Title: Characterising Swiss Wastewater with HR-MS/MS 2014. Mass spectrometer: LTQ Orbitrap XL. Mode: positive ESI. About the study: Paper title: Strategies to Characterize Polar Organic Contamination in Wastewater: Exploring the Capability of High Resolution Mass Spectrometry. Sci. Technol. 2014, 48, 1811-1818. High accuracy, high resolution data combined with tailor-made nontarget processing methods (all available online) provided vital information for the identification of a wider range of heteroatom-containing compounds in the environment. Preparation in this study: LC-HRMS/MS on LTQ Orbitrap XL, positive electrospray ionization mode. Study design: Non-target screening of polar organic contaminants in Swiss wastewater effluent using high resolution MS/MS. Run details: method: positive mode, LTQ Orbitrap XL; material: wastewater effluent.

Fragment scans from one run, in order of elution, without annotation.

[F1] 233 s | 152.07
{"peaks": [[134.891, 100], [133.867, 91], [109.892, 29], [123.892, 24], [121.924, 15], [119.860, 15], [105.916, 11], [71.946, 9], [108.925, 7], [70.003, 5], [111.126, 4], [96.017, 4], [123.018, 4], [95.076, 3], [116.930, 3], [90.998, 3], [106.980, 3], [137.079, 3], [103.094, 2], [132.077, 2], [80.912, 2]]}

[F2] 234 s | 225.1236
{"peaks": [[206.972, 100], [207.892, 24], [192.927, 20], [139.909, 17], [154.960, 16], [178.953, 9], [182.883, 9], [160.910, 9], [180.997, 8], [197.034, 7], [188.935, 7], [164.893, 5], [150.868, 3], [162.955, 3], [136.998, 3], [113.012, 2], [167.016, 2], [124.990, 2], [164.001, 2], [110.864, 2]]}

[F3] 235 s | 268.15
{"peaks": [[190.918, 100], [249.962, 97], [226.037, 45], [144.903, 29], [164.933, 28], [250.944, 22], [224.003, 16], [115.919, 16], [221.976, 13], [208.021, 11], [121.071, 8], [231.996, 8], [232.975, 8], [98.034, 8], [240.016, 7], [210.010, 7], [236.046, 6], [116.923, 5], [206.946, 4], [166.014, 3], [196.062, 3], [206.145, 3], [210.924, 3], [168.059, 3], [148.898, 3], [162.203, 3], [167.081, 2], [223.096, 2]]}

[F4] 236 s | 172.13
{"peaks": [[153.911, 100], [155.000, 14], [126.015, 7], [127.886, 4], [111.874, 4], [97.980, 3], [144.061, 2], [88.925, 2]]}

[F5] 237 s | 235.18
{"peaks": [[85.884, 100], [216.970, 80], [217.852, 15], [163.975, 13], [190.924, 13], [188.983, 11], [179.005, 11], [206.955, 6], [203.002, 6], [192.910, 5], [174.885, 5], [189.975, 5], [138.062, 4], [220.148, 4], [176.082, 4], [164.974, 4], [191.966, 4], [160.981, 3], [134.925, 3], [149.958, 2], [152.936, 2], [120.983, 2]]}

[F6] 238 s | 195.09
{"peaks": [[176.939, 100], [137.995, 65], [151.889, 46], [166.987, 24], [148.922, 15], [150.980, 12], [162.853, 10], [121.938, 10], [152.994, 9], [83.994, 9], [177.831, 8], [132.876, 8], [134.916, 6], [149.995, 6], [88.930, 5], [133.987, 5], [136.917, 5], [138.989, 4], [167.973, 4], [153.953, 3], [180.005, 3], [165.985, 3], [131.951, 2], [125.012, 2], [164.100, 2], [109.992, 2], [106.951, 2]]}

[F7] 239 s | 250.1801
{"peaks": [[231.980, 100], [118.925, 76], [203.963, 27], [129.924, 24], [232.931, 11], [222.047, 8], [164.885, 7], [189.976, 6], [137.008, 6], [188.025, 6], [163.032, 6], [158.034, 6], [205.939, 5], [117.002, 5], [90.872, 5], [217.901, 4], [208.147, 4], [205.009, 4], [163.967, 4], [175.925, 4], [192.010, 4], [131.877, 3], [207.034, 3], [188.962, 3], [160.945, 3], [138.028, 3], [122.957, 3], [176.905, 3]]}

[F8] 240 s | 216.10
{"peaks": [[197.931, 100], [198.812, 45], [173.862, 36], [157.024, 30], [187.918, 18], [170.031, 17], [133.932, 14], [121.916, 11], [156.073, 10], [172.035, 10], [184.019, 9], [201.008, 8], [122.934, 6], [172.873, 6], [179.926, 6], [153.097, 5], [180.963, 4], [152.022, 4], [187.113, 4], [154.041, 4], [144.933, 4], [146.173, 4], [185.942, 3], [141.926, 3], [133.055, 3], [151.083, 3], [143.937, 3], [159.975, 3]]}

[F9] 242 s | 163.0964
{"peaks": [[123.879, 100], [146.913, 81], [122.933, 49], [133.868, 38], [136.942, 33], [147.898, 23], [120.055, 18], [69.962, 9], [94.964, 9], [132.928, 9], [106.004, 8], [108.874, 7], [149.939, 7], [121.998, 7], [82.886, 6], [125.056, 5], [119.030, 5], [107.924, 4], [136.122, 4], [81.000, 3], [90.907, 2], [107.091, 2]]}

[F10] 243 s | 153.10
{"peaks": [[134.964, 100], [83.981, 30], [135.875, 17], [104.913, 13], [124.856, 11], [110.945, 10], [92.934, 9], [106.931, 9], [109.019, 8], [124.066, 7], [94.868, 6], [69.886, 5], [82.878, 4], [109.960, 4], [103.893, 3], [120.846, 3], [105.993, 2], [81.000, 2], [123.088, 2]]}

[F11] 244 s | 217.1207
{"peaks": [[200.959, 100], [173.049, 24], [190.944, 21], [159.056, 18], [177.007, 17], [201.820, 17], [159.933, 14], [176.024, 11], [203.175, 9], [154.959, 8], [174.072, 8], [161.955, 8], [174.941, 7], [187.930, 6], [186.894, 6], [204.104, 5], [160.959, 5], [137.017, 4], [163.048, 4], [149.157, 3], [130.924, 3], [144.991, 3], [106.995, 3], [146.076, 3], [178.061, 3], [135.993, 2], [132.128, 2], [132.898, 2]]}

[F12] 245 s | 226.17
{"peaks": [[207.937, 100], [208.911, 48], [184.026, 35], [169.941, 34], [143.862, 20], [179.904, 19], [142.946, 16], [193.944, 14], [197.957, 9], [166.010, 9], [141.924, 6], [182.942, 5], [181.065, 5], [125.928, 4], [190.905, 4], [153.895, 4], [190.014, 4], [196.201, 3], [156.026, 3], [140.943, 3], [161.954, 3], [168.144, 3], [181.903, 2], [120.928, 2], [177.942, 2], [166.898, 2], [151.894, 2]]}

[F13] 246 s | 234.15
{"peaks": [[215.949, 100], [218.924, 41], [216.953, 34], [200.949, 30], [187.931, 23], [189.956, 16], [171.966, 12], [205.994, 10], [198.926, 8], [202.028, 7], [173.933, 7], [163.953, 7], [174.911, 7], [175.986, 6], [191.965, 6], [204.901, 6], [197.904, 5], [108.976, 5], [152.066, 4], [148.042, 4], [179.008, 3], [190.966, 3], [189.077, 3], [202.858, 3], [204.051, 3], [177.919, 3], [153.955, 3], [160.017, 2]]}

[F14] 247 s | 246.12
{"peaks": [[227.905, 100], [217.962, 24], [96.020, 24], [203.988, 15], [97.003, 14], [121.885, 10], [199.970, 4], [230.907, 4], [160.033, 3], [229.035, 3], [186.956, 2], [174.037, 2], [201.010, 2]]}

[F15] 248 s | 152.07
{"peaks": [[134.855, 100], [133.892, 99], [87.914, 86], [109.982, 27], [123.986, 25], [75.931, 25], [119.850, 16], [108.017, 12], [121.996, 9], [106.035, 8], [96.087, 7], [93.952, 7], [111.019, 6], [80.005, 6], [107.012, 5], [122.887, 4], [80.871, 3]]}

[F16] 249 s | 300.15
{"peaks": [[227.058, 100], [184.016, 12]]}

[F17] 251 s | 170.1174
{"peaks": [[153.935, 100], [125.901, 15], [154.920, 9], [127.877, 6], [111.933, 6], [113.916, 4], [129.881, 3], [73.972, 3], [88.904, 2]]}

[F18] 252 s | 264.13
{"peaks": [[245.952, 100], [171.963, 98], [134.972, 79], [90.920, 33], [217.971, 23], [246.967, 19], [204.041, 9], [231.960, 7], [218.887, 7], [220.042, 7], [236.003, 7], [202.015, 5], [221.990, 5], [175.002, 4], [160.956, 4], [177.049, 4], [227.897, 4], [207.979, 4], [179.066, 4], [191.943, 3], [190.001, 3], [163.910, 3], [199.998, 3], [178.039, 3], [176.042, 2], [203.045, 2], [161.971, 2], [114.897, 2]]}

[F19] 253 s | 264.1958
{"peaks": [[171.999, 100], [245.941, 39], [90.878, 26], [134.931, 22], [217.950, 8], [246.920, 6], [218.866, 3], [236.111, 3], [219.977, 3], [231.952, 2], [221.977, 2]]}

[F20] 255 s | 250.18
{"peaks": [[232.019, 100], [203.957, 24], [157.975, 18], [232.975, 12], [205.949, 12], [160.983, 10], [221.973, 9], [91.012, 6], [217.904, 6], [213.967, 6], [189.972, 6], [188.027, 5], [179.916, 4], [207.987, 4], [204.983, 4], [163.988, 3], [150.049, 3], [191.105, 3], [234.963, 3], [162.973, 3], [119.984, 3], [129.041, 3], [162.016, 2], [119.033, 2], [178.096, 2], [164.999, 2], [175.990, 2], [192.121, 2]]}

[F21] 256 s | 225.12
{"peaks": [[206.934, 100], [180.912, 16], [192.998, 15], [178.963, 10], [208.002, 8], [164.924, 7], [139.967, 6], [182.931, 6], [196.913, 5], [188.988, 5], [122.878, 4], [152.892, 4], [160.967, 4], [87.963, 3], [162.928, 3], [148.866, 3], [179.949, 3], [167.001, 2], [151.097, 2]]}

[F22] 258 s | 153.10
{"peaks": [[134.920, 100], [124.888, 43], [111.025, 26], [135.926, 24], [92.991, 20], [83.873, 19], [95.913, 14], [94.937, 12], [109.963, 12], [107.052, 11], [108.870, 10], [82.940, 9], [103.962, 7], [120.969, 6], [137.969, 6], [124.060, 5], [81.073, 5], [96.958, 4], [116.929, 2], [122.902, 2]]}

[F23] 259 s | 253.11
{"peaks": [[234.914, 100], [206.925, 42], [152.961, 21], [192.996, 18], [235.948, 17], [208.960, 14], [220.961, 13], [216.879, 13], [224.989, 12], [170.870, 6], [166.977, 5], [194.871, 5], [207.958, 5], [209.989, 4], [224.193, 4], [188.907, 3], [210.915, 3], [195.967, 3], [196.911, 3], [191.927, 3], [149.915, 3], [193.953, 2], [178.057, 2], [178.944, 2], [185.110, 2], [191.044, 2]]}

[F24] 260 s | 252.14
{"peaks": [[233.963, 100], [205.962, 42], [234.944, 36], [223.942, 11], [149.013, 11], [194.935, 6], [207.988, 5], [209.951, 5], [216.092, 5], [164.985, 5], [219.857, 5], [190.005, 5], [163.828, 4], [192.000, 4], [163.005, 4], [217.171, 3], [179.949, 3], [137.996, 3], [166.069, 3], [178.011, 3], [194.055, 3], [206.976, 3], [128.919, 2], [149.921, 2]]}

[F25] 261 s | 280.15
{"peaks": [[261.967, 100], [236.061, 35], [217.985, 23], [189.982, 19], [247.938, 15], [233.940, 15], [262.971, 12], [220.001, 11], [244.050, 8], [234.940, 8], [252.075, 6], [149.030, 5], [215.962, 4], [237.984, 4], [194.011, 3], [206.010, 3], [166.015, 3], [192.064, 3], [194.962, 3], [211.875, 3], [265.108, 3], [220.987, 3], [163.910, 2], [208.057, 2], [221.976, 2], [236.885, 2], [119.048, 2], [216.923, 2]]}

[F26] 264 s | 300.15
{"peaks": [[282.008, 100], [282.985, 32], [226.970, 31], [254.008, 14], [271.982, 7], [256.008, 6], [265.001, 6], [264.149, 5], [255.042, 5], [239.942, 4], [240.845, 4], [199.845, 4], [233.865, 4], [267.916, 4], [284.945, 3], [242.053, 3], [226.099, 3], [258.127, 3]]}

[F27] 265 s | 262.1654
{"peaks": [[245.987, 100], [118.901, 60], [143.957, 30], [217.932, 22], [171.959, 15], [174.878, 12], [220.056, 10], [227.901, 10], [178.110, 9], [247.028, 8], [236.076, 7], [225.907, 7], [201.965, 5], [204.033, 5], [199.941, 5], [163.947, 5], [218.989, 5], [231.949, 4], [221.960, 4], [116.929, 4], [134.994, 3], [190.007, 3], [220.938, 3], [145.992, 3], [188.082, 3], [196.902, 3], [87.945, 2], [194.075, 2]]}

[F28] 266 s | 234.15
{"peaks": [[215.989, 100], [216.908, 42], [188.010, 14], [206.019, 10], [165.953, 8], [198.859, 7], [145.996, 5], [173.887, 4], [189.983, 4], [174.913, 4], [192.024, 4], [201.960, 3], [197.951, 3], [189.001, 3], [134.018, 3], [176.097, 2], [218.951, 2], [148.074, 2], [191.022, 2]]}

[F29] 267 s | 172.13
{"peaks": [[153.916, 100], [154.997, 37], [139.856, 24], [125.975, 20], [127.958, 20], [143.998, 10], [89.045, 9], [71.881, 7], [92.999, 7], [114.044, 7], [130.049, 6], [112.011, 6], [127.015, 5], [89.972, 4], [101.940, 4], [113.067, 3], [157.050, 3], [139.143, 2], [137.145, 2], [85.997, 2], [109.000, 2]]}

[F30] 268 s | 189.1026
{"peaks": [[170.922, 100], [145.956, 79], [160.936, 75], [130.878, 62], [143.898, 56], [146.976, 53], [171.943, 39], [173.984, 24], [119.938, 20], [129.928, 19], [144.984, 18], [117.974, 16], [156.922, 12], [131.836, 12], [133.001, 10], [118.896, 8], [95.954, 7], [142.882, 6], [148.064, 6], [116.925, 6], [102.973, 5], [162.064, 5], [105.989, 4], [155.894, 4], [91.071, 4], [140.993, 4], [159.961, 4], [55.955, 3]]}

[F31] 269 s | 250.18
{"peaks": [[231.988, 100], [118.929, 61], [203.963, 24], [130.007, 15], [131.946, 14], [233.004, 12], [222.042, 10], [150.018, 8], [189.911, 7], [193.065, 7], [205.976, 5], [176.907, 5], [213.914, 5], [191.944, 4], [217.973, 4], [179.841, 4], [90.912, 4], [190.984, 4], [163.932, 4], [157.933, 3], [219.097, 3], [178.029, 3], [175.962, 3], [194.016, 3], [207.833, 3], [235.064, 3], [241.129, 3], [160.998, 3]]}

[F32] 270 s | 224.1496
{"peaks": [[207.997, 100], [183.899, 33], [134.908, 32], [169.993, 28], [208.906, 15], [165.965, 15], [179.931, 13], [198.022, 9], [180.911, 8], [193.918, 7], [141.866, 6], [133.910, 6], [189.897, 6], [151.999, 5], [163.980, 4], [210.994, 4], [161.934, 3], [154.017, 3], [182.036, 3], [91.067, 3], [183.001, 2], [150.045, 2], [167.103, 2], [125.957, 2]]}

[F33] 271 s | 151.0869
{"peaks": [[135.955, 100], [134.897, 37], [110.947, 28], [83.898, 10], [104.852, 9], [92.965, 7], [106.894, 6], [96.013, 6], [94.964, 5], [120.881, 5], [109.000, 4], [103.976, 3], [138.000, 2]]}

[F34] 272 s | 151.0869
{"peaks": [[136.120, 100], [138.079, 35], [110.084, 9], [96.068, 7], [91.054, 7], [60.009, 5], [146.859, 5], [67.954, 5]]}

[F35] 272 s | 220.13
{"peaks": [[83.887, 100], [201.916, 73], [132.939, 66], [202.895, 23], [173.940, 16], [191.935, 13], [127.836, 10], [163.984, 9], [175.978, 8], [177.930, 8], [159.872, 6], [176.938, 5], [174.942, 4], [191.198, 4], [188.064, 4], [161.996, 3], [184.930, 3], [71.982, 3], [205.076, 3], [148.979, 2], [134.939, 2], [147.886, 2], [106.042, 2], [190.038, 2]]}

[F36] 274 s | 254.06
{"peaks": [[235.941, 100], [155.855, 94], [187.915, 93], [146.893, 58], [193.899, 35], [189.971, 33], [236.975, 32], [147.966, 16], [145.933, 13], [159.886, 13], [107.982, 11], [207.923, 11], [210.939, 11], [198.016, 11], [218.019, 9], [171.937, 9], [225.992, 7], [222.017, 6], [175.919, 5], [196.949, 5], [91.885, 5], [211.875, 4], [98.959, 4], [141.070, 4], [210.077, 4], [196.096, 4], [218.947, 4], [93.966, 3]]}

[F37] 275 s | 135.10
{"peaks": [[106.910, 100], [92.912, 53], [78.945, 20], [117.035, 8], [88.901, 4], [91.006, 4]]}

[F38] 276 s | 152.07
{"peaks": [[134.915, 100], [94.880, 60], [93.867, 21], [124.017, 2], [133.922, 2], [87.893, 2]]}

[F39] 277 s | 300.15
{"peaks": [[282.023, 100], [282.964, 34], [210.944, 18], [254.142, 16], [256.041, 13], [264.093, 9], [226.971, 7], [240.029, 6], [285.048, 6], [267.942, 6], [264.979, 6], [272.078, 6], [209.948, 5], [238.046, 5], [200.068, 5], [255.053, 5], [258.124, 5], [242.070, 3], [175.844, 3], [214.025, 3], [256.989, 3], [211.903, 3], [226.061, 3], [236.061, 3], [240.931, 2], [250.011, 2], [167.999, 2], [150.081, 2]]}

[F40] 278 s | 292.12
{"peaks": [[274.000, 100], [149.874, 65], [192.972, 35], [166.952, 33], [245.959, 29], [274.942, 18], [209.965, 14], [137.988, 10], [248.002, 9], [248.974, 8], [230.142, 8], [250.061, 7], [256.042, 7], [231.953, 7], [264.015, 6], [260.050, 6], [192.002, 6], [177.988, 5], [233.087, 5], [228.122, 4], [246.968, 4], [218.059, 3], [219.950, 3], [206.002, 3], [190.153, 3], [221.996, 3], [231.027, 3], [245.019, 3]]}

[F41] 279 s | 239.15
{"peaks": [[220.945, 100], [182.002, 43], [194.986, 21], [192.950, 19], [210.969, 9], [196.902, 8], [221.855, 8], [202.953, 7], [180.988, 6], [207.068, 5], [179.007, 5], [71.970, 5], [124.945, 4], [195.959, 4], [153.025, 3], [153.924, 3], [150.955, 3], [174.878, 2], [182.976, 2], [163.039, 2], [194.057, 2], [208.843, 2]]}

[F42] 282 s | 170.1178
{"peaks": [[125.893, 100], [153.931, 37], [154.904, 20], [139.910, 12], [127.904, 9], [143.997, 4], [112.025, 4], [83.000, 4], [88.925, 3], [141.076, 3], [98.076, 2], [113.897, 2], [92.980, 2]]}

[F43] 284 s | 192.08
{"peaks": [[173.996, 100], [119.856, 29], [145.880, 16], [155.971, 14], [174.839, 7], [91.892, 6], [163.946, 5], [121.881, 5], [117.836, 3], [97.893, 3], [116.024, 3], [149.930, 3], [146.947, 3], [131.935, 3], [118.927, 2]]}

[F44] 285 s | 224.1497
{"peaks": [[207.929, 100], [210.981, 53], [183.955, 34], [169.947, 33], [179.861, 23], [208.888, 18], [198.104, 11], [196.928, 10], [167.970, 10], [181.931, 9], [165.979, 8], [189.937, 7], [194.051, 6], [141.985, 6], [178.024, 6], [196.061, 4], [182.943, 3], [181.016, 3], [152.042, 3], [162.956, 3], [156.029, 2], [150.019, 2], [191.096, 2], [167.041, 2], [107.990, 2], [140.087, 2], [162.116, 2], [198.975, 2]]}

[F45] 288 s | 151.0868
{"peaks": [[124.845, 100], [134.905, 23], [92.976, 12], [135.965, 8], [108.847, 8], [94.963, 7], [110.865, 7], [107.063, 5], [83.964, 4], [109.862, 4], [103.911, 4], [121.021, 3], [76.938, 2]]}

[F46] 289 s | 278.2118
{"peaks": [[118.969, 100], [157.947, 88], [260.007, 51], [231.986, 15], [261.000, 11], [90.945, 8], [117.008, 7], [159.980, 5], [250.007, 4], [234.063, 4], [232.935, 3], [246.038, 3], [209.884, 3], [235.942, 3], [216.074, 3], [218.816, 3], [185.971, 3], [220.074, 3], [242.071, 2], [206.012, 2], [217.939, 2], [178.066, 2]]}

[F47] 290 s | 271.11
{"peaks": [[252.964, 100], [253.791, 21], [234.983, 12], [243.038, 7], [224.987, 6], [239.005, 5], [206.853, 4], [196.067, 4], [209.923, 4], [225.976, 3], [227.024, 3], [189.084, 3], [229.021, 2], [214.996, 2], [210.912, 2], [228.078, 2], [197.001, 2], [199.007, 2]]}

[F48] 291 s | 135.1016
{"peaks": [[106.973, 100], [93.105, 13], [98.889, 9], [94.959, 9], [88.967, 9]]}

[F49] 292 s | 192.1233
{"peaks": [[174.903, 100], [160.905, 83], [175.991, 51], [132.879, 31], [164.991, 23], [146.889, 19], [151.023, 14], [116.898, 10], [148.843, 6], [177.985, 4], [123.002, 4], [107.055, 3], [120.990, 3], [134.981, 3], [157.043, 3], [136.998, 2], [136.035, 2], [58.959, 2]]}

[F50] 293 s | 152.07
{"peaks": [[134.915, 100], [133.898, 28], [94.984, 20], [109.997, 19], [123.972, 19], [75.887, 8], [107.927, 6], [119.927, 5], [121.915, 5], [95.955, 4], [71.997, 4], [80.954, 4], [93.004, 3], [117.004, 3], [93.937, 2]]}

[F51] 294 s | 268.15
{"peaks": [[190.969, 100], [115.953, 85], [218.047, 45], [158.928, 44], [226.023, 26], [250.061, 19], [120.914, 19], [175.964, 18], [97.930, 17], [193.986, 13], [132.960, 11], [160.926, 10], [250.950, 8], [176.931, 8], [130.961, 4], [162.980, 4], [164.912, 4], [140.971, 3], [134.906, 2]]}
